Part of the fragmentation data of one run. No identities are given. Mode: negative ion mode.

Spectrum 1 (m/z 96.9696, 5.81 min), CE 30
78.959 (999), 96.970 (701)

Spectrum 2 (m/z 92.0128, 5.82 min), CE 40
50.042 (247), 65.015 (552), 66.010 (999)

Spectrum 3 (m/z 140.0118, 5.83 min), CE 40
78.959 (999), 140.012 (70)

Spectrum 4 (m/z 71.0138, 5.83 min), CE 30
71.014 (999)

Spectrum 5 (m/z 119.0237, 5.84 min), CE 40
66.010 (999), 76.970 (676), 92.013 (295), 93.021 (253), 100.988 (125)

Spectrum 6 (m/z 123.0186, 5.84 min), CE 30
53.071 (219), 57.716 (246), 73.850 (222), 79.958 (999), 108.521 (228)

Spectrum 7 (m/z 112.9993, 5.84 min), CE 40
58.025 (102), 68.996 (999), 112.999 (798)

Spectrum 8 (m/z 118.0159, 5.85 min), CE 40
66.010 (51), 74.025 (41), 90.010 (287), 100.926 (99), 118.016 (999)

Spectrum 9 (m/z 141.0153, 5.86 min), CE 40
59.014 (590), 78.959 (999), 79.963 (40), 141.016 (74)

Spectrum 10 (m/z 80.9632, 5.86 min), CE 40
74.558 (49), 80.963 (999)

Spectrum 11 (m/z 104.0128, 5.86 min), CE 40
50.031 (57), 71.611 (60), 88.484 (53), 104.013 (999)

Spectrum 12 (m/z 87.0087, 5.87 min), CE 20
59.014 (43), 87.009 (999)

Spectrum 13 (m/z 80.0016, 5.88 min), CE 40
54.986 (20), 80.002 (999)

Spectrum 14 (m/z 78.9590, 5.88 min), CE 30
78.959 (999)

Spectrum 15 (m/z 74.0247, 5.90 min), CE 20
65.023 (18), 74.025 (999)

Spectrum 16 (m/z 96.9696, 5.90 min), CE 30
78.959 (999), 96.970 (665)

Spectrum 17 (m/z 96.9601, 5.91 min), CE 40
78.959 (999), 96.960 (53)

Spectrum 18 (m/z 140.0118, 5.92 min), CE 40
78.959 (999), 140.012 (76)

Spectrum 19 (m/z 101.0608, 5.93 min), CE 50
55.019 (294), 101.061 (999)

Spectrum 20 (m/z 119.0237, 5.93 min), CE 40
66.010 (999), 76.970 (787), 92.013 (297), 93.021 (331), 94.981 (129), 100.989 (149), 101.007 (117), 101.924 (136)

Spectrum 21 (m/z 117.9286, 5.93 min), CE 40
66.010 (95), 68.940 (32), 71.877 (29), 90.010 (324), 100.926 (251), 117.929 (999)

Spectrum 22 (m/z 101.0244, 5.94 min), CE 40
55.019 (756), 101.025 (999)

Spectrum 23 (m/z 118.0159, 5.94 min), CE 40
66.010 (74), 90.010 (277), 100.926 (165), 118.016 (999)

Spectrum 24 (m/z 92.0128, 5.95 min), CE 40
56.950 (231), 65.015 (858), 66.010 (999)

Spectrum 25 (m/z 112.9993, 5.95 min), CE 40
68.996 (999), 112.999 (679)

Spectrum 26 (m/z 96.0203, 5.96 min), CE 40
57.132 (19), 78.135 (21), 78.959 (527), 89.437 (20), 96.020 (999)

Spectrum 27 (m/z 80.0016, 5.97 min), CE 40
52.483 (22), 52.904 (21), 57.218 (20), 69.662 (26), 80.002 (999)

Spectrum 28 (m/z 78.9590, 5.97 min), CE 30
78.919 (5), 78.959 (999)

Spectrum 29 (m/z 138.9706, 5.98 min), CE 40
78.959 (380), 79.957 (737), 82.072 (150), 94.981 (999), 100.127 (122), 124.166 (137), 128.884 (132), 138.971 (482)

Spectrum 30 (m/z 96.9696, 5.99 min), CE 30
78.959 (999), 96.970 (684)

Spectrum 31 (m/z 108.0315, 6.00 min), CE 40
66.010 (999), 89.286 (203), 108.031 (847)

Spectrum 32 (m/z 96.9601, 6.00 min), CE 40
78.959 (999), 96.960 (107)

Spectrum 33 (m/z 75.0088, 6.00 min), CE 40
56.008 (156), 75.009 (999)

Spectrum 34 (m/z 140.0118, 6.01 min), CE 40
78.959 (999), 140.012 (79)

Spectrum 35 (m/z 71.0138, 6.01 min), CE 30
66.285 (27), 71.014 (999)

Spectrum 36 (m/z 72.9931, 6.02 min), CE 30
72.993 (402), 73.030 (999)

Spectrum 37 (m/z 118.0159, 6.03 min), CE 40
66.010 (66), 74.025 (91), 87.088 (34), 90.010 (261), 100.926 (383), 118.016 (999)

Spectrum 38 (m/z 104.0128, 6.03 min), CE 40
50.175 (51), 99.057 (58), 104.013 (999)

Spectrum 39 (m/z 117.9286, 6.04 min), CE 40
74.025 (43), 90.010 (166), 100.926 (248), 117.929 (999)

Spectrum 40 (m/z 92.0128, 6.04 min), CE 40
65.015 (858), 66.010 (999), 70.517 (215)

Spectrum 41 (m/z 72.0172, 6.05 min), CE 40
58.177 (999)

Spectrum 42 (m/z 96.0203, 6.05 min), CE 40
68.473 (21), 69.010 (29), 78.959 (412), 96.020 (999)

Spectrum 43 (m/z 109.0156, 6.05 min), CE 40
66.010 (81), 69.037 (40), 109.016 (999)

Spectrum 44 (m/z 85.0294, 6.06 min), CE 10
57.034 (123), 85.030 (999)

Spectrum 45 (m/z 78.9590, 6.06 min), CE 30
78.919 (6), 78.959 (999)

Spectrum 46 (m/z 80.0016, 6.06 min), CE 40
50.359 (24), 50.722 (23), 80.002 (999)

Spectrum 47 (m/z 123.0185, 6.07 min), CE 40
78.959 (999), 79.957 (84), 123.019 (427)

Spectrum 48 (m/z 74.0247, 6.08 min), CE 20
74.025 (999)

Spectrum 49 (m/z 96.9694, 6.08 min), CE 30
78.959 (999), 79.957 (545)

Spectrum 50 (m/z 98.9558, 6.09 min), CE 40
81.953 (22), 98.956 (999)

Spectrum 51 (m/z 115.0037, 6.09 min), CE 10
71.014 (999), 115.004 (539)

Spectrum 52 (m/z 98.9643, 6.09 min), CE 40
81.953 (124), 98.964 (999)

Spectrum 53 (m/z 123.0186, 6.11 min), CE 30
50.234 (278), 55.717 (279), 61.328 (285), 79.958 (999)

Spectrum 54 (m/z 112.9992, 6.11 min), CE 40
68.996 (999), 70.076 (100), 112.999 (579)

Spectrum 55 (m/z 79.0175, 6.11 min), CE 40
78.919 (8), 78.959 (999), 79.018 (32)

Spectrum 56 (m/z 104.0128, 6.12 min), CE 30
50.895 (236), 59.014 (376), 65.808 (187), 75.009 (999)

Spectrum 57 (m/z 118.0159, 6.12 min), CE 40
66.010 (89), 74.025 (37), 90.010 (360), 100.926 (273), 104.906 (35), 118.016 (999)

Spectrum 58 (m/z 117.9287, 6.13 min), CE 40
64.079 (35), 66.010 (48), 74.025 (39), 90.010 (283), 100.926 (244), 117.929 (999)

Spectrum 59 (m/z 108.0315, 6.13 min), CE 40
66.010 (999), 82.432 (191), 91.871 (207), 96.266 (180), 108.032 (779)

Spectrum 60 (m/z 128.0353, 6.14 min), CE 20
85.030 (27), 128.035 (999)

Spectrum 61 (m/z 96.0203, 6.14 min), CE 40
78.959 (420), 79.957 (86), 91.103 (23), 96.020 (999)

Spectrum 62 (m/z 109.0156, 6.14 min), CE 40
51.411 (52), 66.010 (99), 109.016 (999)

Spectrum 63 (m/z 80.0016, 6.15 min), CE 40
76.629 (148), 80.002 (999)

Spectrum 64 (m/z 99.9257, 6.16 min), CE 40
53.257 (41), 79.784 (37), 89.635 (36), 99.926 (999)

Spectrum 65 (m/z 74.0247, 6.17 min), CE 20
74.025 (999)

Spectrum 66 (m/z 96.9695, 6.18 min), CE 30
78.959 (999), 79.957 (38), 96.969 (670)

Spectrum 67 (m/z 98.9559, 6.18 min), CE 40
71.014 (85), 98.956 (999)

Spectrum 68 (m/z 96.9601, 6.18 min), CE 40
78.959 (289), 79.957 (23), 96.960 (999)

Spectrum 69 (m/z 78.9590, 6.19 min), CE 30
78.959 (999)

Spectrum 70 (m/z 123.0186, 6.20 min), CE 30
57.914 (250), 79.958 (999), 84.041 (274), 89.405 (293)

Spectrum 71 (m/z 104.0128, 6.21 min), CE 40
57.464 (57), 61.762 (64), 104.013 (999)

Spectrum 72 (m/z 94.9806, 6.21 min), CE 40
76.970 (873), 94.981 (999)

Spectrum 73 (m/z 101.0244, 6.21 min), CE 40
55.019 (927), 101.024 (999)

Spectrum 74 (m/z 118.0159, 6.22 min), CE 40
64.007 (40), 66.010 (99), 90.010 (369), 100.926 (335), 118.016 (999)

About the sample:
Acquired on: Thermo Orbitrap Exploris 120
Preparation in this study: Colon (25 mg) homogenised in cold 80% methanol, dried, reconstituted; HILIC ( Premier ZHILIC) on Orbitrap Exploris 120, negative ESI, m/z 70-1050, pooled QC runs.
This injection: run type: pooled QC; chromatography: HILIC; Premier ZHILIC column (2.1 × 100 mm, 1.7 μm); material: Colon
Project: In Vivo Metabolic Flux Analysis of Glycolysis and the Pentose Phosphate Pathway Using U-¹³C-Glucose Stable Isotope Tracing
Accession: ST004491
